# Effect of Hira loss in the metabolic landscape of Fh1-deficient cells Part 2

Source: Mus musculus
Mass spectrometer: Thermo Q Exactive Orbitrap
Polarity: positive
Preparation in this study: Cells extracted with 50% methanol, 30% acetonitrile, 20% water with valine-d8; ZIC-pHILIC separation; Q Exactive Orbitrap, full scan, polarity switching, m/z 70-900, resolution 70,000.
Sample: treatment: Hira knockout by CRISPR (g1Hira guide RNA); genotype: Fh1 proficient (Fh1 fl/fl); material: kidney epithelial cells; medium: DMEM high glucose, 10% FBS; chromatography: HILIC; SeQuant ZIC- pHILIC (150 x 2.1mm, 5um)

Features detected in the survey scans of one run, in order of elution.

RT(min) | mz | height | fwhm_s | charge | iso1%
4.59 | 86.093 | 2.0e5 | 10 | - | -
4.59 | 87.093 | 1.8e5 | 11 | - | -
4.59 | 251.175 | 1.1e5 | 11 | - | -
4.61 | 235.165 | 8.0e5 | 11 | 1 | 14
4.61 | 118.090 | 7.7e5 | 18 | - | -
4.61 | 132.118 | 4.2e5 | 13 | - | -
4.61 | 444.270 | 2.9e5 | 45 | 1 | 20
4.61 | 118.099 | 2.8e5 | 13 | - | -
4.61 | 118.078 | 1.6e5 | 9 | - | -
4.63 | 343.189 | 7.1e5 | 21 | 1 | 20
4.63 | 98.984 | 6.5e5 | 6 | - | -
4.63 | 460.099 | 4.8e5 | 46 | 1 | 16
4.63 | 118.081 | 4.4e5 | 16 | - | -
4.63 | 288.192 | 3.4e5 | 21 | - | -
4.63 | 132.114 | 3.2e5 | 8 | - | -
4.63 | 176.139 | 2.3e5 | 21 | - | -
4.63 | 280.139 | 2.2e5 | 9 | - | -
4.63 | 132.082 | 1.9e5 | 4 | - | -
4.63 | 239.149 | 1.8e5 | 83 | - | -
4.63 | 118.097 | 1.7e5 | 14 | - | -
4.63 | 425.177 | 1.7e5 | 8 | - | -
4.63 | 118.104 | 1.3e5 | 9 | - | -
4.66 | 193.095 | 8.0e5 | 39 | 1 | 7
4.66 | 132.143 | 5.8e5 | 16 | - | -
4.66 | 478.265 | 4.6e5 | 46 | - | -
4.66 | 320.181 | 4.1e5 | 19 | - | -
4.66 | 534.327 | 3.4e5 | 46 | 1 | 33
4.66 | 192.024 | 3.0e5 | 20 | - | -
4.66 | 209.069 | 2.4e5 | 13 | - | -
4.66 | 176.066 | 2.2e5 | 14 | - | -
4.66 | 115.075 | 2.1e5 | 16 | - | -
4.66 | 227.043 | 1.7e5 | 6 | - | -
4.66 | 359.217 | 1.6e5 | 10 | - | -
4.68 | 136.076 | 1.0e6 | 129 | - | -
4.68 | 124.087 | 7.1e5 | 82 | - | -
4.68 | 132.060 | 5.8e5 | 11 | - | -
4.68 | 132.087 | 5.3e5 | 14 | - | -
4.68 | 132.110 | 4.1e5 | 13 | - | -
4.68 | 80.049 | 2.5e5 | 18 | - | -
4.68 | 101.071 | 2.3e5 | 15 | - | -
4.68 | 118.101 | 1.8e5 | 10 | - | -
4.68 | 82.065 | 1.3e5 | 13 | - | -
4.70 | 132.106 | 1.2e6 | 19 | - | -
4.70 | 132.120 | 4.5e5 | 10 | - | -
4.70 | 403.112 | 2.9e5 | 23 | - | -
4.70 | 84.064 | 1.8e5 | 10 | - | -
4.70 | 74.060 | 1.7e5 | 16 | - | -
4.72 | 132.122 | 1.6e5 | 19 | - | -
4.72 | 462.145 | 1.3e5 | 10 | - | -
4.72 | 318.155 | 1.2e5 | 15 | - | -
4.72 | 128.107 | 1.1e5 | 14 | - | -
4.72 | 147.080 | 1.1e5 | 9 | - | -
4.74 | 114.091 | 1.2e6 | 10 | - | -
4.74 | 132.090 | 3.0e5 | 20 | - | -
4.74 | 132.092 | 2.6e5 | 6 | - | -
4.74 | 132.112 | 2.5e5 | 13 | - | -
4.74 | 505.221 | 2.1e5 | 34 | - | -
4.74 | 240.170 | 1.2e5 | 9 | - | -
4.74 | 166.107 | 1.2e5 | 15 | - | -
4.76 | 88.076 | 5.6e5 | 13 | - | -
4.76 | 227.114 | 2.5e5 | 13 | - | -
4.76 | 269.088 | 2.4e5 | 14 | - | -
4.76 | 268.104 | 1.3e5 | 11 | - | -
4.76 | 372.249 | 1.2e5 | 10 | - | -
4.78 | 102.055 | 1.1e6 | 6 | - | -
4.78 | 137.046 | 4.7e5 | 16 | - | -
4.78 | 164.092 | 4.5e5 | 20 | - | -
4.78 | 248.149 | 3.4e5 | 18 | - | -
4.78 | 148.060 | 3.2e5 | 16 | - | -
4.78 | 222.170 | 1.5e5 | 18 | - | -
4.78 | 419.184 | 1.1e5 | 8 | - | -
4.80 | 291.070 | 2.7e5 | 18 | - | -
4.80 | 200.176 | 2.5e5 | 14 | - | -
4.80 | 146.027 | 2.3e5 | 8 | - | -
4.80 | 422.184 | 2.2e5 | 53 | - | -
4.80 | 336.177 | 1.3e5 | 9 | - | -
4.80 | 350.326 | 1.2e5 | 8 | - | -
4.80 | 214.253 | 1.1e5 | 6 | - | -
4.82 | 150.051 | 8.0e5 | 18 | - | -
4.82 | 213.123 | 6.2e5 | 96 | - | -
4.82 | 133.026 | 2.5e5 | 6 | - | -
4.82 | 132.145 | 2.1e5 | 13 | - | -
4.82 | 482.405 | 1.9e5 | 10 | - | -
4.82 | 468.389 | 1.2e5 | 9 | - | -
4.82 | 502.157 | 1.1e5 | 11 | - | -
4.84 | 150.010 | 2.7e5 | 9 | - | -
4.84 | 150.070 | 2.1e5 | 18 | - | -
4.84 | 338.138 | 1.8e5 | 11 | - | -
4.84 | 288.225 | 1.6e5 | 14 | - | -
4.84 | 210.113 | 1.3e5 | 10 | - | -
4.84 | 334.002 | 1.1e5 | 8 | - | -
4.87 | 150.038 | 6.4e5 | 6 | - | -
4.87 | 212.123 | 5.3e5 | 5 | - | -
4.87 | 133.046 | 5.1e5 | 5 | - | -
4.87 | 212.064 | 4.3e5 | 8 | - | -
4.87 | 150.044 | 4.2e5 | 10 | - | -
4.87 | 150.083 | 4.1e5 | 5 | - | -
4.87 | 133.017 | 3.7e5 | 5 | - | -
4.87 | 150.047 | 3.5e5 | 11 | - | -
4.87 | 150.079 | 3.4e5 | 9 | - | -
4.87 | 212.058 | 2.7e5 | 6 | - | -
4.87 | 87.026 | 2.3e5 | 18 | - | -
4.87 | 150.086 | 2.2e5 | 9 | - | -
4.87 | 133.014 | 2.0e5 | 8 | - | -
4.87 | 133.020 | 1.3e5 | 6 | - | -
4.87 | 307.044 | 1.1e5 | 14 | - | -
4.89 | 133.073 | 1.6e5 | 13 | - | -
4.91 | 361.146 | 1.1e6 | 19 | 1 | 15
4.91 | 382.200 | 4.7e5 | 56 | - | -
4.91 | 236.073 | 4.4e5 | 64 | - | -
4.91 | 445.666 | 2.5e5 | 6 | - | -
4.91 | 105.037 | 2.2e5 | 14 | - | -
4.91 | 424.186 | 2.1e5 | 29 | - | -
4.91 | 88.112 | 1.8e5 | 14 | - | -
4.91 | 462.226 | 1.7e5 | 16 | 1 | 25
4.91 | 268.090 | 1.5e5 | 16 | - | -
4.93 | 134.031 | 5.1e5 | 16 | - | -
4.93 | 215.094 | 3.2e5 | 173 | - | -
4.93 | 120.048 | 2.0e5 | 14 | - | -
4.93 | 438.151 | 1.8e5 | 14 | - | -
4.93 | 118.032 | 1.6e5 | 16 | - | -
4.93 | 105.052 | 1.2e5 | 7 | - | -
4.95 | 388.190 | 9.4e5 | 16 | 1 | 23
4.95 | 339.621 | 5.5e5 | 23 | 2 | 49
4.95 | 191.085 | 5.0e5 | 19 | - | -
4.95 | 246.108 | 4.4e5 | 24 | - | -
4.95 | 102.037 | 4.3e5 | 10 | - | -
4.95 | 146.027 | 4.0e5 | 19 | - | -
4.95 | 394.189 | 3.1e5 | 47 | - | -
4.95 | 205.082 | 2.8e5 | 29 | - | -
4.95 | 405.109 | 2.2e5 | 18 | - | -
4.95 | 105.000 | 1.8e5 | 13 | - | -
4.95 | 143.082 | 1.3e5 | 23 | - | -
4.95 | 377.174 | 1.2e5 | 10 | - | -
4.95 | 380.173 | 1.0e5 | 20 | - | -
4.95 | 454.210 | 1.0e5 | 14 | - | -
4.97 | 88.076 | 5.8e5 | 5 | - | -
4.97 | 150.066 | 5.3e5 | 14 | - | -
4.97 | 227.064 | 5.3e5 | 20 | - | -
4.97 | 150.108 | 5.0e5 | 19 | - | -
4.97 | 478.056 | 4.1e5 | 16 | - | -
4.97 | 213.094 | 4.0e5 | 173 | - | -
4.97 | 194.022 | 3.1e5 | 18 | - | -
4.97 | 191.110 | 2.0e5 | 79 | - | -
4.97 | 188.035 | 1.6e5 | 10 | - | -
4.97 | 194.098 | 1.4e5 | 6 | - | -
4.99 | 532.269 | 4.1e5 | 18 | 1 | 36
4.99 | 552.283 | 2.5e5 | 18 | 1 | 20
4.99 | 136.031 | 1.8e5 | 13 | - | -
4.99 | 657.255 | 1.7e5 | 10 | - | -
4.99 | 354.285 | 1.6e5 | 35 | - | -
4.99 | 421.200 | 1.6e5 | 11 | - | -
4.99 | 152.065 | 1.6e5 | 20 | - | -
4.99 | 353.207 | 1.1e5 | 19 | - | -
5.01 | 151.055 | 6.6e5 | 15 | - | -
5.01 | 98.984 | 5.6e5 | 24 | - | -
5.01 | 150.110 | 4.4e5 | 9 | - | -
5.01 | 150.009 | 3.5e5 | 5 | - | -
5.01 | 476.059 | 3.2e5 | 20 | - | -
5.01 | 150.076 | 3.1e5 | 18 | - | -
5.01 | 166.053 | 3.0e5 | 21 | - | -
5.01 | 410.184 | 1.6e5 | 5 | - | -
5.01 | 133.075 | 1.5e5 | 9 | - | -
5.01 | 480.053 | 1.4e5 | 6 | - | -
5.01 | 103.058 | 1.0e5 | 15 | - | -
5.03 | 496.221 | 1.7e5 | 19 | - | -
5.03 | 396.168 | 1.3e5 | 10 | - | -
5.03 | 135.037 | 1.1e5 | 6 | - | -
5.05 | 212.084 | 5.5e5 | 117 | - | -
5.05 | 223.129 | 2.5e5 | 19 | - | -
5.05 | 139.015 | 2.2e5 | 8 | - | -
5.05 | 212.178 | 1.7e5 | 11 | - | -
5.05 | 222.170 | 1.6e5 | 86 | - | -
5.05 | 363.141 | 1.3e5 | 10 | - | -
5.05 | 179.128 | 1.1e5 | 59 | - | -
5.07 | 461.138 | 3.3e5 | 33 | - | -
5.07 | 293.196 | 1.2e5 | 44 | - | -
5.07 | 101.107 | 9.9e4 | 62 | - | -
5.10 | 656.252 | 4.8e5 | 63 | - | -
5.10 | 119.016 | 2.7e5 | 16 | - | -
5.10 | 447.159 | 2.6e5 | 48 | - | -
5.10 | 404.236 | 2.0e5 | 61 | - | -
5.10 | 550.708 | 1.8e5 | 16 | 2 | 45
5.10 | 610.183 | 1.2e5 | 10 | - | -
5.10 | 340.619 | 1.0e5 | 11 | - | -
5.12 | 427.154 | 2.0e5 | 50 | - | -
5.12 | 401.195 | 1.5e5 | 49 | - | -
5.12 | 168.069 | 9.7e4 | 67 | - | -
5.14 | 123.055 | 6.8e5 | 53 | - | -
5.14 | 136.043 | 1.1e5 | 10 | - | -
5.16 | 177.069 | 8.1e5 | 21 | 1 | 11
5.16 | 212.109 | 2.0e5 | 25 | - | -
5.20 | 114.091 | 1.1e6 | 30 | - | -
5.20 | 212.076 | 1.3e5 | 40 | - | -
5.20 | 405.189 | 1.0e5 | 26 | - | -
5.22 | 88.076 | 6.2e5 | 20 | - | -
5.22 | 170.060 | 2.0e5 | 19 | - | -
5.22 | 188.061 | 1.6e5 | 8 | - | -
5.22 | 205.106 | 1.5e5 | 19 | - | -
5.22 | 188.079 | 1.2e5 | 13 | - | -
5.22 | 183.102 | 1.1e5 | 58 | - | -
5.24 | 194.102 | 3.3e5 | 15 | - | -
5.24 | 249.061 | 3.2e5 | 23 | - | -
5.24 | 460.149 | 2.6e5 | 16 | - | -
5.24 | 216.066 | 2.4e5 | 69 | - | -
5.24 | 170.117 | 2.2e5 | 28 | - | -
5.24 | 143.073 | 1.3e5 | 13 | - | -
5.24 | 431.168 | 1.3e5 | 15 | - | -
5.24 | 142.123 | 1.2e5 | 57 | - | -
5.24 | 146.081 | 1.1e5 | 13 | - | -
5.24 | 398.174 | 1.1e5 | 15 | - | -
5.24 | 361.222 | 1.0e5 | 47 | - | -
5.24 | 177.112 | 9.8e4 | 49 | - | -
5.26 | 227.079 | 5.2e5 | 16 | 1 | 14
5.26 | 332.185 | 2.2e5 | 97 | - | -
5.26 | 443.229 | 2.1e5 | 20 | - | -
5.26 | 127.087 | 1.9e5 | 88 | - | -
5.26 | 212.126 | 1.8e5 | 28 | - | -
5.26 | 158.081 | 1.8e5 | 58 | - | -
5.26 | 187.097 | 1.1e5 | 50 | - | -
5.26 | 252.048 | 1.1e5 | 32 | - | -
5.26 | 375.202 | 1.0e5 | 11 | - | -
5.28 | 146.060 | 7.5e5 | 19 | 1 | 11
5.28 | 409.187 | 6.4e5 | 13 | 1 | 24
5.28 | 144.081 | 4.4e5 | 19 | - | -
5.28 | 157.061 | 4.2e5 | 28 | - | -
5.28 | 132.081 | 3.8e5 | 19 | - | -
5.28 | 176.092 | 2.4e5 | 18 | - | -
5.28 | 172.133 | 1.2e5 | 59 | - | -
5.31 | 98.984 | 6.0e5 | 18 | - | -
5.31 | 199.105 | 2.9e5 | 14 | - | -
5.31 | 206.095 | 2.1e5 | 18 | - | -
5.31 | 138.055 | 1.8e5 | 25 | - | -
5.31 | 243.053 | 1.6e5 | 18 | - | -
5.31 | 212.010 | 1.6e5 | 28 | - | -
5.31 | 438.166 | 1.3e5 | 19 | - | -
5.31 | 208.170 | 1.1e5 | 18 | - | -
5.33 | 118.065 | 3.8e5 | 21 | - | -
5.33 | 174.992 | 2.3e5 | 88 | - | -
5.33 | 212.062 | 1.4e5 | 20 | - | -
5.33 | 205.083 | 1.4e5 | 13 | - | -
5.35 | 205.088 | 2.5e5 | 16 | - | -
5.35 | 257.124 | 1.7e5 | 27 | - | -
5.35 | 139.073 | 1.2e5 | 19 | - | -
5.35 | 372.232 | 9.7e4 | 30 | - | -
5.37 | 130.065 | 3.8e5 | 18 | - | -
5.37 | 221.092 | 2.7e5 | 18 | - | -
5.37 | 175.086 | 1.9e5 | 5 | - | -
5.37 | 246.124 | 1.7e5 | 18 | - | -
5.37 | 212.181 | 1.4e5 | 19 | - | -
5.37 | 218.092 | 1.1e5 | 16 | - | -
5.37 | 242.158 | 9.9e4 | 59 | - | -
5.39 | 125.107 | 1.3e5 | 66 | - | -
5.39 | 394.352 | 1.2e5 | 55 | - | -
5.41 | 342.202 | 2.6e5 | 57 | - | -
5.41 | 405.201 | 1.4e5 | 39 | - | -
5.41 | 587.307 | 1.3e5 | 15 | - | -
5.41 | 316.162 | 1.1e5 | 38 | - | -
5.43 | 223.108 | 6.5e5 | 19 | - | -
5.43 | 88.076 | 6.3e5 | 39 | - | -
5.43 | 204.134 | 2.7e5 | 28 | - | -
5.43 | 224.113 | 1.9e5 | 26 | - | -
5.43 | 277.199 | 1.1e5 | 50 | - | -
5.43 | 405.172 | 1.0e5 | 43 | - | -
5.43 | 175.133 | 9.8e4 | 32 | - | -
5.45 | 228.098 | 3.3e5 | 29 | - | -
5.45 | 111.067 | 2.8e5 | 96 | - | -
5.45 | 217.068 | 1.2e5 | 20 | - | -
5.45 | 432.068 | 1.0e5 | 27 | - | -
5.47 | 98.984 | 5.9e5 | 14 | - | -
5.47 | 134.081 | 1.5e5 | 19 | - | -
5.47 | 428.156 | 1.4e5 | 15 | - | -
5.52 | 346.031 | 2.0e5 | 91 | - | -
5.54 | 254.994 | 1.0e5 | 33 | - | -
5.56 | 129.102 | 2.6e5 | 27 | - | -
5.56 | 276.119 | 1.8e5 | 30 | - | -
5.56 | 477.162 | 1.7e5 | 22 | - | -
5.56 | 258.108 | 1.2e5 | 16 | - | -
5.56 | 190.050 | 1.1e5 | 48 | - | -
5.58 | 205.118 | 6.1e5 | 24 | 1 | 8
5.58 | 212.127 | 2.3e5 | 37 | - | -
5.58 | 486.281 | 1.5e5 | 53 | - | -
5.58 | 280.165 | 1.4e5 | 30 | - | -
5.58 | 198.185 | 1.2e5 | 81 | - | -
5.60 | 123.055 | 5.0e5 | 30 | - | -
5.60 | 112.051 | 4.6e5 | 15 | - | -
5.60 | 182.048 | 3.8e5 | 20 | - | -
5.60 | 455.181 | 1.3e5 | 16 | - | -
5.62 | 266.075 | 1.6e5 | 16 | - | -
5.62 | 128.071 | 1.4e5 | 54 | - | -
5.62 | 210.170 | 1.1e5 | 54 | - | -
5.64 | 315.158 | 7.2e5 | 49 | - | -
5.66 | 472.232 | 1.0e5 | 25 | - | -
5.69 | 250.988 | 9.7e4 | 39 | - | -
5.71 | 261.144 | 1.2e6 | 43 | - | -
5.71 | 192.087 | 2.4e5 | 28 | - | -
5.73 | 105.074 | 2.2e5 | 71 | - | -
5.75 | 147.076 | 1.3e5 | 53 | - | -
5.77 | 148.097 | 1.0e6 | 27 | - | -
5.77 | 204.087 | 2.7e5 | 52 | - | -
5.77 | 262.148 | 1.3e5 | 35 | - | -
5.77 | 186.076 | 1.1e5 | 40 | - | -
5.79 | 98.984 | 5.9e5 | 25 | - | -
5.79 | 359.184 | 1.0e5 | 18 | - | -
5.81 | 117.091 | 1.7e5 | 80 | - | -
5.81 | 384.221 | 1.1e5 | 28 | - | -
5.81 | 222.097 | 9.7e4 | 27 | - | -
5.83 | 170.092 | 1.2e6 | 9 | - | -
5.83 | 124.087 | 6.4e5 | 39 | - | -
5.83 | 212.081 | 2.4e5 | 122 | - | -
5.85 | 244.079 | 3.2e5 | 38 | - | -
5.85 | 158.117 | 1.2e5 | 40 | - | -
5.85 | 477.310 | 1.1e5 | 44 | - | -
5.87 | 157.170 | 2.7e5 | 92 | - | -
5.87 | 401.247 | 2.1e5 | 80 | - | -
5.87 | 455.167 | 1.7e5 | 20 | - | -
5.87 | 246.133 | 1.5e5 | 45 | - | -
5.87 | 251.175 | 1.0e5 | 11 | - | -
5.90 | 118.081 | 3.9e5 | 15 | - | -
5.90 | 196.080 | 2.5e5 | 47 | - | -
5.90 | 758.568 | 1.9e5 | 32 | - | -
5.90 | 212.109 | 1.7e5 | 43 | - | -
5.90 | 212.076 | 1.7e5 | 11 | - | -
5.92 | 212.091 | 1.0e6 | 18 | - | -
5.92 | 212.087 | 4.7e5 | 98 | - | -
5.92 | 166.072 | 4.0e5 | 19 | - | -
5.92 | 203.139 | 2.6e5 | 23 | - | -
5.92 | 212.112 | 1.8e5 | 20 | - | -
5.92 | 212.065 | 1.6e5 | 23 | - | -
5.92 | 264.159 | 1.2e5 | 8 | - | -
5.92 | 186.221 | 1.1e5 | 66 | - | -
5.94 | 444.087 | 4.9e5 | 28 | 1 | 17
5.94 | 177.087 | 1.7e5 | 39 | - | -
5.94 | 373.138 | 1.4e5 | 21 | - | -
5.94 | 357.202 | 1.2e5 | 26 | - | -
5.94 | 127.050 | 1.0e5 | 20 | - | -
5.94 | 506.205 | 1.0e5 | 18 | - | -
5.94 | 424.363 | 9.9e4 | 38 | - | -
5.96 | 377.195 | 4.4e5 | 15 | 1 | 20
5.96 | 195.088 | 4.3e5 | 134 | - | -
5.96 | 329.174 | 2.7e5 | 26 | - | -
5.96 | 118.050 | 2.0e5 | 11 | - | -
5.96 | 422.238 | 1.8e5 | 29 | - | -
5.96 | 421.200 | 1.6e5 | 28 | - | -
5.96 | 188.054 | 1.2e5 | 14 | - | -
5.96 | 119.092 | 1.1e5 | 24 | - | -
5.98 | 520.311 | 2.8e5 | 32 | - | -
5.98 | 118.094 | 2.0e5 | 19 | - | -
5.98 | 465.253 | 1.3e5 | 8 | - | -
5.98 | 162.112 | 1.1e5 | 16 | - | -
5.98 | 268.154 | 9.8e4 | 6 | - | -
6.00 | 118.073 | 2.9e5 | 9 | - | -
6.00 | 505.221 | 2.1e5 | 29 | - | -
6.00 | 237.169 | 1.9e5 | 91 | - | -
6.00 | 283.126 | 1.5e5 | 43 | - | -
6.00 | 172.110 | 1.3e5 | 11 | - | -
6.02 | 88.076 | 5.5e5 | 6 | - | -
6.02 | 119.083 | 4.1e5 | 19 | - | -
6.02 | 96.081 | 2.9e5 | 24 | - | -
6.02 | 270.148 | 2.0e5 | 20 | - | -
6.02 | 501.300 | 1.6e5 | 26 | - | -
6.02 | 380.337 | 9.7e4 | 13 | - | -
6.04 | 430.255 | 2.8e5 | 23 | - | -
6.04 | 126.131 | 2.2e5 | 16 | - | -
6.04 | 212.078 | 1.4e5 | 10 | - | -
6.06 | 98.984 | 4.5e5 | 5 | - | -
6.06 | 162.050 | 1.8e5 | 21 | - | -
6.06 | 126.091 | 1.7e5 | 16 | - | -
6.06 | 209.069 | 1.2e5 | 24 | - | -
6.06 | 759.571 | 1.1e5 | 14 | - | -
6.06 | 380.173 | 1.0e5 | 28 | - | -
6.08 | 102.128 | 1.2e6 | 73 | - | -
6.08 | 118.090 | 5.1e5 | 14 | 1 | 14
6.08 | 464.249 | 3.4e5 | 24 | - | -
6.08 | 257.074 | 3.3e5 | 15 | - | -
6.08 | 118.099 | 2.2e5 | 21 | - | -
6.08 | 468.162 | 1.8e5 | 16 | - | -
6.08 | 103.125 | 1.6e5 | 15 | - | -
6.08 | 448.081 | 1.6e5 | 13 | - | -
6.08 | 410.184 | 1.5e5 | 30 | - | -
6.08 | 126.175 | 1.1e5 | 15 | - | -
6.08 | 524.215 | 1.1e5 | 21 | - | -
6.08 | 264.124 | 1.0e5 | 15 | - | -
6.11 | 159.113 | 1.2e6 | 20 | - | -
6.11 | 167.163 | 7.3e5 | 20 | 1 | 12
6.11 | 500.296 | 6.0e5 | 30 | - | -
6.11 | 193.095 | 4.8e5 | 28 | - | -
6.11 | 81.134 | 3.4e5 | 19 | - | -
6.11 | 452.137 | 1.8e5 | 20 | - | -
6.11 | 202.180 | 1.1e5 | 30 | - | -
6.13 | 79.125 | 2.2e5 | 16 | - | -
6.13 | 80.049 | 1.5e5 | 29 | - | -
6.13 | 244.118 | 1.0e5 | 18 | - | -
6.15 | 125.130 | 1.1e6 | 14 | - | -
6.15 | 422.184 | 2.1e5 | 32 | - | -
6.15 | 365.271 | 1.6e5 | 16 | - | -
6.15 | 786.598 | 1.3e5 | 32 | 1 | 53
6.15 | 198.112 | 1.1e5 | 59 | - | -
6.15 | 143.081 | 1.1e5 | 21 | - | -
6.15 | 118.069 | 1.0e5 | 9 | - | -
